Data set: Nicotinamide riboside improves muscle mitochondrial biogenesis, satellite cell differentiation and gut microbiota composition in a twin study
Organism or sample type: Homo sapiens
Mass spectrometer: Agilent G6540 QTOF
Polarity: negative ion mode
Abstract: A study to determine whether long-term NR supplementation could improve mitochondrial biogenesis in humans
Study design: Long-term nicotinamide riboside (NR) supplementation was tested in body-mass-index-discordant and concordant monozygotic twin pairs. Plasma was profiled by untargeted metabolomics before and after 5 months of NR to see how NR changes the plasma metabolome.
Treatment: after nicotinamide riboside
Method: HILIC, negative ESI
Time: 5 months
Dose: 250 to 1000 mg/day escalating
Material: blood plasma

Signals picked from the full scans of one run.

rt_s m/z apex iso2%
266 300.993 1.3e3 -
267 276.993 1.5e3 -
268 128.035 4.7e3 -
269 194.989 1.9e3 -
271 162.983 1.6e3 -
271 244.989 1.5e3 -
276 112.986 5.0e4 -
276 248.961 1.3e4 3
276 316.948 9.7e3 -
276 180.973 7.3e3 -
276 384.936 6.5e3 -
276 520.911 5.4e3 -
276 452.924 7.0e3 -
280 1132.797 1.9e3 -
280 588.898 4.9e3 -
280 1064.810 1.9e3 -
281 996.823 1.9e3 -
281 1200.784 1.6e3 -
282 656.885 3.0e3 -
282 928.836 2.0e3 -
282 724.873 2.9e3 -
282 792.861 2.5e3 -
282 860.847 2.2e3 -
289 308.998 1.3e3 -
295 264.992 1.4e3 -
296 235.008 1.4e3 -
296 167.021 1.3e4 -
296 335.050 8.1e3 -
296 357.032 3.7e3 -
296 737.045 1.6e3 -
296 400.995 1.6e3 -
297 302.993 1.4e3 -
300 206.103 1.4e3 -
301 340.997 1.4e3 -
301 248.961 6.2e3 -
301 244.988 2.1e3 -
301 394.984 1.4e3 -
301 268.987 1.4e3 -
302 356.991 1.7e3 -
302 408.992 1.4e3 -
310 344.984 1.5e3 -
313 376.990 1.3e3 -
315 326.990 1.7e3 -
315 367.106 6.1e3 -
315 360.130 1.8e3 -
315 216.036 1.7e3 -
315 366.109 1.6e3 -
316 418.995 1.3e3 -
317 226.065 1.6e3 -
317 294.053 3.2e3 -
317 262.994 1.4e3 -
317 473.002 1.3e3 -
318 162.983 2.1e3 -
318 113.989 1.5e3 -
318 259.000 1.3e3 -
318 89.024 5.6e3 -
318 308.998 1.6e3 -
318 101.024 1.3e3 -
319 264.073 2.3e3 -
319 113.025 1.8e3 -
319 358.996 1.6e3 -
319 226.996 1.4e3 -
319 130.993 1.4e3 -
319 452.994 1.4e3 -
320 293.049 3.2e4 -
320 275.059 1.5e3 -
320 218.988 1.3e3 -
320 225.062 1.6e4 -
320 276.993 1.8e3 -
320 325.055 1.3e3 -
321 112.986 5.2e4 -
321 161.046 4.2e3 -
321 119.035 4.0e3 -
321 180.059 2.7e3 -
321 143.035 1.6e3 -
321 390.999 1.8e3 -
321 294.986 1.5e3 -
322 144.992 2.7e3 -
324 59.014 1.5e3 -
325 316.948 1.5e3 -
326 215.033 1.8e4 -
326 84.009 1.8e3 -
326 179.056 3.5e4 -
326 217.030 6.4e3 -
327 194.989 1.8e3 -
331 124.007 6.7e3 -
331 271.005 2.8e3 -
331 565.000 1.4e3 -
337 180.974 1.8e3 -
338 452.922 1.5e3 -
338 316.948 1.4e3 -
338 384.935 1.3e3 -
345 264.993 1.5e3 -
346 294.985 1.6e3 -
348 356.994 1.3e3 -
348 326.990 1.6e3 -
352 244.987 1.6e3 -
356 118.051 3.6e3 -
356 186.039 1.4e3 -
363 170.991 1.7e3 -
